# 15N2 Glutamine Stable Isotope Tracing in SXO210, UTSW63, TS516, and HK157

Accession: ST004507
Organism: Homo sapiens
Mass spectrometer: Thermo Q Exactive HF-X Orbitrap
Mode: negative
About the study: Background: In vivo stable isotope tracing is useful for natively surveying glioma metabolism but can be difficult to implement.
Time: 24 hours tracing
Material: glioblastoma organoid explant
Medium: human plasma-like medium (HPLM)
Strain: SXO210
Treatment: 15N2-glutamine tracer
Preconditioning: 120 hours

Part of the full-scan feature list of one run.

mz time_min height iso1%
92.928 3.93 7.7e4 -
242.140 3.93 6.0e4 -
244.985 3.93 4.7e4 -
191.108 3.93 4.6e4 -
130.931 3.95 1.2e5 -
106.041 3.97 2.9e5 -
293.143 3.97 6.4e4 -
126.031 3.97 4.6e4 -
198.954 3.99 1.5e5 -
329.197 3.99 1.4e5 -
94.964 3.99 1.0e5 -
330.919 3.99 6.4e4 -
284.096 3.99 5.7e4 -
227.165 3.99 5.5e4 -
116.959 4.01 1.2e5 -
129.030 4.03 4.9e4 -
192.066 4.05 3.8e5 10
159.102 4.05 2.9e5 -
299.201 4.05 5.5e4 -
200.129 4.07 3.2e5 14
225.223 4.07 9.0e4 -
175.097 4.07 6.7e4 -
167.037 4.09 4.7e4 -
232.924 4.11 1.4e5 -
121.005 4.11 7.2e4 -
262.976 4.11 6.4e4 -
147.066 4.11 5.1e4 -
295.140 4.13 9.9e4 -
160.911 4.13 5.9e4 -
258.921 4.15 2.4e5 -
170.057 4.15 8.8e4 -
380.905 4.15 6.7e4 -
105.019 4.15 5.5e4 -
213.041 4.15 5.4e4 -
200.912 4.17 7.3e4 -
316.879 4.17 5.0e4 -
169.017 4.19 9.0e4 -
133.050 4.19 7.0e4 -
139.040 4.19 5.8e4 -
132.929 4.19 5.7e4 -
196.042 4.19 5.0e4 -
158.082 4.20 1.6e5 -
431.228 4.22 3.7e5 31
188.093 4.22 7.0e4 -
215.110 4.22 6.7e4 -
106.041 4.24 3.6e5 -
84.009 4.24 4.7e4 -
190.054 4.26 2.0e5 -
241.119 4.26 7.1e4 -
209.045 4.28 1.6e5 -
441.224 4.28 7.7e4 -
80.965 4.30 4.2e5 -
271.191 4.30 9.9e4 -
82.030 4.30 4.9e4 -
259.921 4.32 5.4e4 -
134.020 4.34 5.8e4 -
298.913 4.34 5.5e4 -
242.985 4.38 2.2e5 -
185.112 4.38 8.4e4 -
101.080 4.38 5.7e4 -
176.038 4.40 1.8e5 -
178.051 4.40 1.2e5 -
146.046 4.42 1.6e5 -
211.097 4.42 8.2e4 -
179.071 4.42 7.6e4 -
257.925 4.42 6.5e4 -
124.004 4.42 6.5e4 -
129.058 4.42 4.9e4 -
182.997 4.44 1.0e5 -
164.980 4.44 5.6e4 -
101.042 4.44 5.5e4 -
141.019 4.44 4.6e4 -
129.056 4.46 7.4e5 7
212.075 4.46 2.5e5 -
147.066 4.46 1.4e5 -
216.124 4.46 6.6e4 -
88.048 4.46 5.2e4 -
94.964 4.48 9.5e4 -
137.996 4.48 6.5e4 -
93.009 4.48 4.9e4 -
128.942 4.50 6.9e4 -
101.042 4.50 6.8e4 -
117.056 4.51 2.2e5 -
247.118 4.51 2.1e5 -
124.004 4.51 5.7e4 -
136.991 4.53 6.2e5 -
315.181 4.53 4.5e5 21
151.007 4.53 2.2e5 -
327.114 4.53 1.8e5 -
255.237 4.53 1.3e5 -
258.171 4.53 5.6e4 -
304.045 4.53 5.0e4 -
106.041 4.55 2.9e5 -
206.033 4.55 5.8e4 -
179.035 4.55 4.9e4 -
266.089 4.57 5.0e5 14
288.071 4.57 1.1e5 -
448.040 4.57 7.5e4 -
107.036 4.57 6.9e4 -
329.085 4.57 5.0e4 -
302.066 4.59 4.8e5 16
165.058 4.59 1.4e5 -
348.092 4.59 9.8e4 -
134.076 4.59 7.4e4 -
273.145 4.59 6.1e4 -
178.072 4.59 5.9e4 -
94.030 4.59 5.7e4 -
228.597 4.59 5.3e4 -
127.020 4.59 5.0e4 -
309.101 4.61 7.0e5 15
417.213 4.61 1.9e5 24
196.065 4.61 1.7e5 -
101.079 4.61 6.8e4 -
192.957 4.61 6.8e4 -
458.203 4.63 1.3e5 -
94.964 4.63 8.7e4 -
221.066 4.63 7.7e4 -
146.028 4.63 6.0e4 -
119.060 4.63 4.8e4 -
251.113 4.65 1.4e5 -
310.902 4.65 7.1e4 -
370.869 4.65 5.4e4 -
210.992 4.65 5.1e4 -
94.982 4.67 1.2e5 -
185.012 4.67 1.1e5 -
789.613 4.69 4.7e4 -
114.936 4.71 8.4e5 -
85.029 4.71 8.0e5 -
467.220 4.71 2.3e5 -
314.161 4.71 9.7e4 -
164.986 4.71 6.2e4 -
224.069 4.71 4.7e4 -
148.061 4.75 3.7e5 -
208.095 4.75 1.3e5 -
145.014 4.75 1.2e5 -
125.097 4.75 6.7e4 -
145.050 4.77 3.4e5 -
232.924 4.77 3.3e5 -
292.891 4.77 1.0e5 -
468.223 4.77 7.2e4 -
120.066 4.77 4.7e4 -
186.117 4.78 4.8e4 -
84.951 4.80 7.3e5 -
216.919 4.80 6.0e4 -
244.906 4.80 5.7e4 -
93.046 4.82 6.3e5 -
96.977 4.82 1.7e5 -
249.018 4.82 5.8e4 -
174.828 4.82 5.5e4 -
136.040 4.82 5.2e4 -
132.057 4.82 4.6e4 -
151.061 4.84 5.3e5 -
145.087 4.84 9.4e4 -
257.176 4.84 9.3e4 -
91.040 4.84 7.3e4 -
192.021 4.84 5.9e4 -
267.233 4.84 5.1e4 -
195.953 4.84 4.8e4 -
300.157 4.86 2.2e5 27
385.050 4.86 1.3e5 -
244.940 4.86 5.3e4 -
106.041 4.88 4.0e5 -
110.954 4.88 1.5e5 -
180.952 4.88 8.4e4 -
170.101 4.88 5.9e4 -
83.025 4.90 4.5e5 -
225.218 4.90 1.0e5 -
227.104 4.90 8.5e4 -
111.975 4.90 7.7e4 -
155.035 4.90 5.2e4 -
246.981 4.90 4.6e4 -
601.323 4.92 4.7e5 36
79.957 4.92 1.7e5 -
95.952 4.92 1.4e5 -
243.135 4.92 5.3e4 -
136.863 4.92 5.1e4 -
98.967 4.94 2.1e5 -
327.023 4.94 1.4e5 -
526.165 4.94 9.2e4 -
257.240 4.94 6.0e4 -
264.031 4.94 5.8e4 -
124.004 4.94 5.2e4 -
302.890 4.94 5.1e4 -
355.045 4.96 6.8e5 10
301.165 4.96 1.5e5 -
200.056 4.96 1.2e5 -
172.830 4.96 1.2e5 -
363.021 4.96 9.2e4 -
454.150 4.96 8.5e4 -
208.976 4.96 6.3e4 -
260.879 4.96 6.3e4 -
281.018 4.96 5.4e4 -
244.059 4.96 4.9e4 -
356.898 4.96 4.6e4 -
303.083 4.98 5.3e5 11
325.144 4.98 1.5e5 -
403.197 4.98 1.5e5 -
265.044 4.98 1.0e5 -
152.035 4.98 1.0e5 -
347.047 4.98 1.0e5 -
